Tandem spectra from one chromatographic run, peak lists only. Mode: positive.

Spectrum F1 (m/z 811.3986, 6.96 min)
strong (>30%): 184.073 429.261
medium (5-30%): 301.140 405.122 430.262
weak (<5%): 185.076 317.130 406.128 427.245 427.319 431.265

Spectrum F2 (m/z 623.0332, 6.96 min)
strong (>30%): 477.991 540.006 558.018 623.032
medium (5-30%): 125.991 289.943 290.927 291.937 331.946 351.956 393.974 413.978 415.971 455.986 457.975 475.994 478.978 541.005

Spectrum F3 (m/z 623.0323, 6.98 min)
strong (>30%): 475.996 477.985 540.005 558.017 623.033
medium (5-30%): 287.946 289.946 329.965 331.952 349.959 351.955 393.969 413.978 415.970 455.984 457.993 541.014 559.019

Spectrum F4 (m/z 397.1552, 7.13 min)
strong (>30%): 397.155
medium (5-30%): 103.054 105.067 119.086 135.114 165.069 166.079 178.082 179.086 180.088 181.100 184.076 194.108 195.117 275.082 287.084 289.094 369.133

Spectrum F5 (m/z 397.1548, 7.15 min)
strong (>30%): 397.153
medium (5-30%): 103.050 105.071 119.082 165.070 166.080 167.089 179.082 180.095 181.097 184.072 194.108 195.116 275.083 289.101 293.098 337.194 369.123

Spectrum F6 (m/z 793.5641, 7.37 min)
strong (>30%): 184.073 793.565
medium (5-30%): 146.980 185.071 612.563 613.572 736.574 737.559
weak (<5%): 95.080 104.099 124.996 186.079 226.954 433.159 441.261 613.449 614.565 731.492

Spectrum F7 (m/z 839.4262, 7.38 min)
strong (>30%): 184.075 427.243 429.256
medium (5-30%): 146.980 189.017 226.941 301.131 301.194 317.126 395.321 427.180 428.241 429.186 430.265 433.149 780.550 781.502
weak (<5%): 184.119

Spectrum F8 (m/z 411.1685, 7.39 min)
strong (>30%): 194.108 411.169
medium (5-30%): 105.070 119.092 135.079 149.029 166.078 173.129 179.089 180.087 181.093 184.071 193.079 197.130 283.235 289.103 305.090 409.334

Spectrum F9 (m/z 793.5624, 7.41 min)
strong (>30%): 184.073
medium (5-30%): 146.982 612.568 613.570 736.555 793.564
weak (<5%): 164.008 184.026 185.070 433.157 467.360 613.520 732.472 737.551 790.495

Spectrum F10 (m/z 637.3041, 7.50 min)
strong (>30%): 337.019 393.083 525.180 581.244 582.242
medium (5-30%): 147.116 239.050 338.031 394.090 469.117 526.187 583.258 637.308
weak (<5%): 240.053 295.113 355.038 581.110 584.247

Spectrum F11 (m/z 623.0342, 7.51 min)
strong (>30%): 477.989 540.005 623.033
medium (5-30%): 289.940 290.924 331.954 351.952 353.955 393.971 411.976 413.980 415.965 455.989 457.974 475.996 478.997 541.001 558.009

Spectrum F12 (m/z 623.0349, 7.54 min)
strong (>30%): 477.988 540.007 623.035
medium (5-30%): 247.929 290.929 331.955 351.957 393.922 393.970 395.979 413.975 414.985 415.970 455.988 475.998 478.988 541.007 558.017

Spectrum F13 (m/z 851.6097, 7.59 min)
strong (>30%): 851.613
medium (5-30%): 184.074 385.274 401.336 423.348 430.265 437.208
weak (<5%): 157.104 287.177 386.270 389.306 423.312 427.244 429.237 431.244 433.280 723.468 788.561

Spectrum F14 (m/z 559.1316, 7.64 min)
strong (>30%): 559.133
weak (<5%): 102.955 158.969 174.128 175.127 203.120 216.921 224.065 226.045 285.020 301.035 302.053 309.090 327.211 355.070 357.077 361.011 557.400

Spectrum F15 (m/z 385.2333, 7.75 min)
strong (>30%): 184.072 236.237
medium (5-30%): 98.983 104.104 107.070 121.099 124.997 185.073 213.166 237.253 250.214 250.260 264.260 326.336 383.218
weak (<5%): 109.097 257.212

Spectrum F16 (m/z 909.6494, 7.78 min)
strong (>30%): 909.649
medium (5-30%): 184.071 200.951 226.951 283.020 469.293
weak (<5%): 111.088 123.051 158.954 216.922 282.078 393.289 422.275 453.058 483.316 505.270 507.259 796.653

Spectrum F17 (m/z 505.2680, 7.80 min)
strong (>30%): 469.287
medium (5-30%): 203.029 470.290
weak (<5%): 469.171 471.300 503.374 505.272

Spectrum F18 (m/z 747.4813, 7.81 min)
strong (>30%): 184.071 385.232
medium (5-30%): 386.235
weak (<5%): 185.073 287.123 383.221 385.138 387.233 403.241 426.267 603.539 604.539

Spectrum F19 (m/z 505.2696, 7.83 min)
strong (>30%): 469.291 470.296
medium (5-30%): 203.032 469.172 470.214
weak (<5%): 105.066 191.095 203.003 271.192 471.291 503.351 505.273

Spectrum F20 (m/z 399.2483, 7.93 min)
strong (>30%): 184.071 399.246
medium (5-30%): 124.995 157.100 163.140 175.016 177.128 184.119 185.123 189.020 236.242 250.255 262.259 287.131 301.128 328.116 382.295 397.236

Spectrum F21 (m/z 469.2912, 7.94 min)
strong (>30%): 469.292
medium (5-30%): 191.111 203.032 399.240 400.227 467.344 467.384
weak (<5%): 302.141 319.316

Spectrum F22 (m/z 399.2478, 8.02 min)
strong (>30%): 95.085 109.101 123.116 145.103 157.100 159.115 175.112 197.133 211.144 301.139 365.315 383.330 399.252
medium (5-30%): 133.103 135.116 147.116 189.129 201.128

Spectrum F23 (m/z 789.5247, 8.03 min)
strong (>30%): 184.072 399.248 413.264
medium (5-30%): 185.075 301.140 400.251 411.246 412.255 414.267
weak (<5%): 146.978 287.123 302.147 397.234 401.245 415.273 731.506

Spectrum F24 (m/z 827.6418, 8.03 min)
strong (>30%): 451.373
medium (5-30%): 184.073 361.276 413.265 452.377 453.377
weak (<5%): 362.270 389.308 390.312 399.244 423.325 424.331 452.311

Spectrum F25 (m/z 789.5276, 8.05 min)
strong (>30%): 399.248 413.263
medium (5-30%): 184.072 301.136 400.252 414.268
weak (<5%): 185.076 287.123 401.251 411.247 415.268

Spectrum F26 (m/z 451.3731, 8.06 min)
strong (>30%): 413.264 451.374
medium (5-30%): 301.111 301.136 411.218 411.253 414.262
weak (<5%): 147.080 344.344 386.305 413.020 413.332

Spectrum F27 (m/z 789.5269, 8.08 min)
strong (>30%): 399.248 413.263
medium (5-30%): 184.072 301.139 400.251 414.267
weak (<5%): 185.073 287.124 401.257 415.268

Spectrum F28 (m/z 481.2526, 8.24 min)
strong (>30%): 301.137 413.261
medium (5-30%): 189.012 238.098 256.305 301.092 302.141 414.273 479.349
weak (<5%): 151.078 168.933 171.008 228.207 257.173 479.225

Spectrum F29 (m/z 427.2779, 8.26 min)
strong (>30%): 427.279
medium (5-30%): 119.058 301.144 315.083 315.155 425.191
weak (<5%): 133.108 158.968 171.004 185.133 221.142 425.267 425.317

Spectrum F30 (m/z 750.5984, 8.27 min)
strong (>30%): 413.263
medium (5-30%): 184.071 226.950 301.139 414.267
weak (<5%): 158.962 185.077 189.011 302.142 415.273

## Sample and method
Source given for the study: animalia
Instrument: maXis
Preparation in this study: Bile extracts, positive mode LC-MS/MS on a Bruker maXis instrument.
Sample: material: bile; method: positive mode LC-MS/MS, maXis
Data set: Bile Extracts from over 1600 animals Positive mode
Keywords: Bile Acids, Animals, Bile Salts
